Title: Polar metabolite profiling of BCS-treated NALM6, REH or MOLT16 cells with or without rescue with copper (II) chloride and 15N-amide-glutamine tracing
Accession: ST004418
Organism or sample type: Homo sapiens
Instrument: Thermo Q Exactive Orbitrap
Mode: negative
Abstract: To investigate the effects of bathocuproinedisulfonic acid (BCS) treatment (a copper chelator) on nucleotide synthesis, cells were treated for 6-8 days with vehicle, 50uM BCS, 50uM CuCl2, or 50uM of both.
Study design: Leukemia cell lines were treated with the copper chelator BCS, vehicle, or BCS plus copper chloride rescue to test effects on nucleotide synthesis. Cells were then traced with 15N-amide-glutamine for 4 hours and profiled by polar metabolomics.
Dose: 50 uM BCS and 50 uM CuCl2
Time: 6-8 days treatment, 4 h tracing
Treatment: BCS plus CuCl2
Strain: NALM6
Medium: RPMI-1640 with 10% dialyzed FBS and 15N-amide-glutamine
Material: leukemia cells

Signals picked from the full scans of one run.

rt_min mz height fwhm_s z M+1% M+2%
7.80 233.031 1.1e6 3 - - -
7.80 625.950 8.4e5 9 - - -
7.80 243.052 7.3e5 6 - - -
7.80 289.030 6.5e5 4 - - -
7.80 229.978 5.3e5 3 - - -
7.80 259.046 4.5e5 13 - - -
7.80 275.022 4.0e5 6 - - -
7.80 317.034 2.8e5 9 - - -
7.80 294.083 2.1e5 7 - - -
7.81 262.988 5.8e5 5 - - -
7.83 227.006 2.9e6 4 - - -
7.83 245.982 2.6e6 4 - - -
7.83 362.993 2.0e6 4 - - -
7.83 175.026 1.8e6 6 - - -
7.83 230.982 1.6e6 4 - - -
7.83 241.021 1.5e6 4 - - -
7.83 277.944 1.4e6 4 - - -
7.83 245.972 1.4e6 4 - - -
7.83 244.974 1.3e6 4 - - -
7.83 228.979 1.3e6 4 - - -
7.83 269.039 1.1e6 4 - - -
7.83 277.975 8.5e5 4 - - -
7.83 394.751 8.0e5 6 - - -
7.83 256.974 7.7e5 4 - - -
7.83 226.009 7.2e5 4 - - -
7.83 301.011 6.7e5 4 - - -
7.83 398.956 6.4e5 4 - - -
7.83 410.960 6.2e5 4 - - -
7.83 273.045 6.1e5 4 - - -
7.83 379.007 5.5e5 4 - - -
7.83 303.020 5.4e5 4 - - -
7.83 225.998 4.5e5 4 - - -
7.83 245.015 4.4e5 4 - - -
7.83 292.965 4.3e5 4 - - -
7.83 234.970 4.1e5 4 - - -
7.83 246.006 3.9e5 4 - - -
7.83 245.079 3.9e5 4 - - -
7.83 228.997 3.9e5 4 - - -
7.83 226.019 3.8e5 4 - - -
7.83 242.177 3.6e5 9 - - -
7.83 242.030 3.5e5 4 - - -
7.83 259.094 3.2e5 4 - - -
7.83 279.007 3.1e5 4 - - -
7.83 372.958 3.0e5 4 - - -
7.83 338.959 2.8e5 5 - - -
7.83 393.983 2.7e5 3 - - -
7.83 367.989 2.5e5 5 - - -
7.83 280.058 2.5e5 3 - - -
7.83 232.006 2.2e5 4 - - -
7.83 330.047 2.2e5 3 - - -
7.83 641.944 2.1e5 6 - - -
7.83 241.974 2.1e5 6 - - -
7.83 243.990 1.9e5 5 - - -
7.83 365.976 1.9e5 7 - - -
7.83 392.987 1.9e5 3 - - -
7.83 291.083 1.8e5 3 - - -
7.83 461.981 1.7e5 3 - - -
7.90 395.178 3.9e5 9 - - -
7.93 381.079 3.4e5 11 1 30 -
7.93 401.058 2.5e5 6 - - -
7.93 616.086 1.9e5 9 - - -
7.93 404.046 1.7e5 7 - - -
7.96 181.993 3.0e6 5 1 8 -
7.96 274.001 2.4e6 3 - - -
7.96 275.980 2.4e6 3 - - -
7.96 273.977 2.3e6 3 1 12 -
7.96 122.993 2.3e6 6 - - -
7.96 303.975 1.9e6 3 - - -
7.96 110.993 1.9e6 6 - - -
7.96 228.014 9.5e5 3 - - -
7.96 261.981 8.3e5 3 - - -
7.96 232.974 8.2e5 3 - - -
7.96 109.042 8.0e5 6 - - -
7.96 212.076 8.0e5 7 - - -
7.96 233.982 7.2e5 3 - - -
7.96 260.993 7.1e5 7 - - -
7.96 242.982 6.4e5 3 - - -
7.96 227.006 6.3e5 4 - - -
7.96 193.009 4.8e5 6 - - -
7.96 168.985 4.7e5 6 - - -
7.96 394.758 3.5e5 6 - - -
7.96 244.974 3.5e5 3 - - -
7.96 230.982 3.2e5 3 - - -
7.96 121.031 3.2e5 28 - - -
7.96 114.058 3.0e5 21 - - -
7.96 119.037 2.8e5 21 - - -
7.96 189.053 2.5e5 7 - - -
7.96 269.040 2.4e5 2 - - -
7.96 228.980 1.9e5 3 - - -
7.96 277.996 1.8e5 3 - - -
7.96 148.996 1.8e5 4 - - -
7.96 130.089 1.7e5 4 - - -
7.98 305.033 2.5e6 4 1 11 -
7.98 277.038 2.2e6 4 1 10 -
7.98 171.031 2.0e6 5 - - -
7.98 390.050 2.0e6 4 1 10 4
7.98 381.049 1.8e6 5 - - -
7.98 362.042 1.7e6 5 - - -
7.98 378.049 1.7e6 3 - - -
7.98 323.063 1.7e6 4 - - -
